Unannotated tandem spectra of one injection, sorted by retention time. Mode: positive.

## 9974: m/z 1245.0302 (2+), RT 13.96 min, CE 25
86.097	13
104.107	2
146.981	6
184.073	2
198.089	3
614.625	1
632.631	1
633.635	1
654.614	50
655.617	19
656.627	2
778.606	80
779.610	35
780.613	4
837.680	100
838.683	51
839.685	5
1652.370	2
1653.365	3
1654.372	1

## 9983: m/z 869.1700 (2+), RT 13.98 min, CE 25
86.097	15
104.107	10
146.981	15
184.073	100
185.076	11
529.850	4
530.351	4
556.344	8
557.346	3
615.419	3
654.614	15
655.617	9
663.619	3
684.599	3
685.601	10
686.606	3
778.606	18
779.610	13
794.578	3
809.592	11
810.591	6
816.625	5
835.171	3
837.680	16
838.683	12
899.651	33
900.654	25
901.663	4

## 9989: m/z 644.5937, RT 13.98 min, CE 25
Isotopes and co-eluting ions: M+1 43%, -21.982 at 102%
264.268	1
644.594	100

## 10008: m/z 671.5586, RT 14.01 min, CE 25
671.615	100

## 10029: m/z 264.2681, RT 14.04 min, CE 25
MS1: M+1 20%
82.066	1
264.268	100

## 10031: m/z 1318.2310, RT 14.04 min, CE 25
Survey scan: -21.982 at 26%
670.609	100

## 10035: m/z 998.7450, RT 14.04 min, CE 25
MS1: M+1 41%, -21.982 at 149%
184.073	1
836.692	1
998.744	100

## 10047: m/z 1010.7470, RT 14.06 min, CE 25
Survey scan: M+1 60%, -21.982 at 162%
848.693	1
1010.745	100

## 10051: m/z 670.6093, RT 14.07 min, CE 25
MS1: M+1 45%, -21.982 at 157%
670.609	100

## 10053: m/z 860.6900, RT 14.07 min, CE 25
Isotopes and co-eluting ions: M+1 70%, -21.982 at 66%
184.073	3
860.692	100

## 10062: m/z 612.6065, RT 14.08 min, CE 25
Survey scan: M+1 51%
264.268	100
612.606	13

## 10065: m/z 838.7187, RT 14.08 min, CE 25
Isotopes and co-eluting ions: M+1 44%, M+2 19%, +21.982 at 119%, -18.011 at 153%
86.097	16
87.100	1
146.982	16
184.073	6
252.268	4
264.268	49
280.299	4
282.278	5
292.299	56
310.310	7
615.632	2
628.638	2
633.625	3
640.637	11
642.650	3
654.615	13
655.618	100
658.649	17
778.607	7
779.609	96
820.701	13

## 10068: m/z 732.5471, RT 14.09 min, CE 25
86.097	3
125.000	1
184.073	100
430.335	37
448.345	31
471.361	2
490.392	3
638.555	2

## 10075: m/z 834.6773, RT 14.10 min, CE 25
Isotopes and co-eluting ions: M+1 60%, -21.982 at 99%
834.676	100

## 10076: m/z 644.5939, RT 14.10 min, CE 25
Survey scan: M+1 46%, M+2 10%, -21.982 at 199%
644.593	100

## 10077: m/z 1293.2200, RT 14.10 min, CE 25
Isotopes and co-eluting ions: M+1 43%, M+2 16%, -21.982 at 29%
644.594	54
645.598	52
670.610	96
671.613	100

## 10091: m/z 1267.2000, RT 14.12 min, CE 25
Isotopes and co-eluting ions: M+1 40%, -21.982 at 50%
184.072	1
644.594	100
645.597	98
670.608	2

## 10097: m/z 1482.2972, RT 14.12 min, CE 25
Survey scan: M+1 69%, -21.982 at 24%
834.677	100
835.678	2
860.695	3

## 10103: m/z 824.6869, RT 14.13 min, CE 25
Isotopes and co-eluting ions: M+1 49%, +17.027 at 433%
86.097	4
120.966	6
125.000	2
164.008	15
184.073	100
185.077	2
641.607	1
661.611	6
683.593	11
765.587	3
781.569	5

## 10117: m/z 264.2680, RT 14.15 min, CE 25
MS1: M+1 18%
82.065	1
264.268	100

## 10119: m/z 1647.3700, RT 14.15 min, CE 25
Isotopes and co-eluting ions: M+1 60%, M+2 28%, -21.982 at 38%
834.677	98
835.680	100

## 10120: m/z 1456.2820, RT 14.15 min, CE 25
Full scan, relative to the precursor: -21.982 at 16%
834.677	100
835.678	2

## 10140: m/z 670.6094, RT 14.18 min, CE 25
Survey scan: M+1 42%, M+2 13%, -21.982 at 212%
670.609	100

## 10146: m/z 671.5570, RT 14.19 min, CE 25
671.617	100

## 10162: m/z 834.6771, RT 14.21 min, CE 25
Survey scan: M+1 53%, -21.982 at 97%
834.676	100

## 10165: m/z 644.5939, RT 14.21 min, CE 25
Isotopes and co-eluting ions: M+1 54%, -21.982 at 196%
644.593	100

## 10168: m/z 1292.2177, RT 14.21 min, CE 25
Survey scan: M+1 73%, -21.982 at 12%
184.073	4
644.594	68
670.609	100

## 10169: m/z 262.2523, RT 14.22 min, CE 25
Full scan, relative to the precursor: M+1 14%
82.066	2
262.252	100

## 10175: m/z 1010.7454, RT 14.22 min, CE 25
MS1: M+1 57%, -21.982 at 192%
848.694	1
1010.745	100

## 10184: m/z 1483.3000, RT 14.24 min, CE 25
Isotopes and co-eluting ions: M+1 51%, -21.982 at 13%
834.677	94
835.680	100

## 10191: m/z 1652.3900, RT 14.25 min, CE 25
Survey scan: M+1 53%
86.097	23
104.107	3
146.982	20
184.074	5
323.336	2
363.979	2
444.996	2
492.374	4
635.652	2
654.618	4
655.609	5
656.630	54
657.636	37
778.599	3
779.610	5
780.622	87
781.625	73
834.678	4
835.677	4
836.688	2
837.679	8
838.679	5
839.695	100
840.167	2
840.700	91
881.978	2
1296.415	2
1477.811	2

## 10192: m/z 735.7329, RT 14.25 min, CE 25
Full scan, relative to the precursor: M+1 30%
86.097	2
88.112	100
146.981	1
184.073	70
185.077	13
186.078	3
262.253	5
630.616	2

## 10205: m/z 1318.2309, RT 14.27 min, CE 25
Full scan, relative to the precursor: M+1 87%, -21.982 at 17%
670.609	100

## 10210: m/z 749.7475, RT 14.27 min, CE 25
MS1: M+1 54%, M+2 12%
86.097	1
88.112	2
102.128	100
146.981	4
184.073	42
185.077	7
186.078	2
262.252	4
385.274	2
386.279	2
387.288	1
450.363	1
625.517	2
630.619	1

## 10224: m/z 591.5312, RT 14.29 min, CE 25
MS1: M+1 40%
81.070	1
83.086	1
85.102	1
95.086	2
97.101	1
109.101	1
111.117	1
121.102	1
123.117	1
261.220	1
313.273	1
335.259	1
591.531	100

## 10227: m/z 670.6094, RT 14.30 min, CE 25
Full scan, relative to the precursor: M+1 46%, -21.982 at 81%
670.609	100

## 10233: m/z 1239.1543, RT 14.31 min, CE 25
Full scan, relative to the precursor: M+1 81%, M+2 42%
86.097	1
104.107	2
146.981	1
184.073	1
591.529	2
644.596	1
670.610	100
851.688	1

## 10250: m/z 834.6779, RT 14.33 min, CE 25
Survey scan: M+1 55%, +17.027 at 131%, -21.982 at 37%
184.073	2
834.677	100

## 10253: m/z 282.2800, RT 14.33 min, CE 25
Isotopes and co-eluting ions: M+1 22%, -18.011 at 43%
81.070	1
83.086	1
95.086	1
97.101	1
109.102	1
111.117	1
121.101	1
135.117	1
149.132	1
163.147	1
247.242	2
265.252	2
282.278	100

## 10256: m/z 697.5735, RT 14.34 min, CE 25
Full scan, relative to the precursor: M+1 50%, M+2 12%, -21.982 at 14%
341.300	1
357.272	1
391.313	1
413.301	1
577.511	1
599.489	1
697.566	100

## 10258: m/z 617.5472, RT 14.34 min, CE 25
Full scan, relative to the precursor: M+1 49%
109.101	1
123.117	1
262.254	1
264.267	1
265.273	1
617.546	100

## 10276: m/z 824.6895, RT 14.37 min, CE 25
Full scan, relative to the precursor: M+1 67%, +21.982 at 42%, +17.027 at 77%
86.097	6
120.966	2
125.000	1
146.982	7
162.955	1
164.008	4
184.073	100
264.268	6
363.363	1
619.599	2
641.599	4
644.631	3
661.612	2
683.593	4
765.583	13
781.568	2

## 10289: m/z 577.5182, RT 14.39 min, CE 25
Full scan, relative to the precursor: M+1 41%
81.070	13
83.086	14
85.102	9
93.070	2
95.086	18
97.101	12
99.117	1
107.085	2
109.101	12
111.117	5
121.101	5
123.117	6
125.132	2
135.117	6
137.132	3
149.132	3
151.148	2
153.126	1
163.147	1
165.163	2
221.224	1
239.094	2
239.236	6
247.242	3
265.251	6
299.061	1
355.069	2
577.516	100

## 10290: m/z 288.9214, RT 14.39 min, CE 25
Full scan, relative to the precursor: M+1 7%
90.977	100
127.039	1
220.934	58
271.170	1
288.921	2

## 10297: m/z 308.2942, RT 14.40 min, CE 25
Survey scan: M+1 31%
90.977	2
308.294	100

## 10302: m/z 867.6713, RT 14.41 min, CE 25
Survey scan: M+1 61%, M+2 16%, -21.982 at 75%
80.948	2
86.097	35
94.028	1
104.107	4
120.072	2
146.981	22
151.811	1
162.007	1
162.955	60
176.177	2
184.073	38
185.076	4
207.997	3
217.884	2
235.976	1
364.908	1
599.500	3
662.611	2
684.597	24
723.497	4
726.650	2
750.525	2
782.566	7
808.593	100
809.589	3
867.673	85

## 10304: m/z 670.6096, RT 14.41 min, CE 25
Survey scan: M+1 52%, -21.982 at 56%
670.609	100

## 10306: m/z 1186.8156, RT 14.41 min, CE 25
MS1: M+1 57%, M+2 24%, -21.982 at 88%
1024.761	10
1186.814	100

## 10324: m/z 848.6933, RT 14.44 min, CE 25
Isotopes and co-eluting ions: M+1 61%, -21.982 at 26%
184.073	2
848.692	100

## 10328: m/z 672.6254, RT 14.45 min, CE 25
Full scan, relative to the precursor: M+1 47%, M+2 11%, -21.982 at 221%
672.625	100

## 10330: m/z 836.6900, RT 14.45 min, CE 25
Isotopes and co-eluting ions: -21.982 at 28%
86.097	1
146.981	1
184.073	2
653.611	2
777.595	2
836.691	100

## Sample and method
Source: Homo sapiens
Mass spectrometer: ABI Sciex 6600 TripleTOF
Run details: strain: PLC/PRF/5 (PLC) hepatocellular carcinoma cell line; genotype: circLARP2 knockout; material: Cultured cells; chromatography: HILIC; ACQUITY UPLC BEH Amide (100 x 2.1mm,1.7um)
Dataset: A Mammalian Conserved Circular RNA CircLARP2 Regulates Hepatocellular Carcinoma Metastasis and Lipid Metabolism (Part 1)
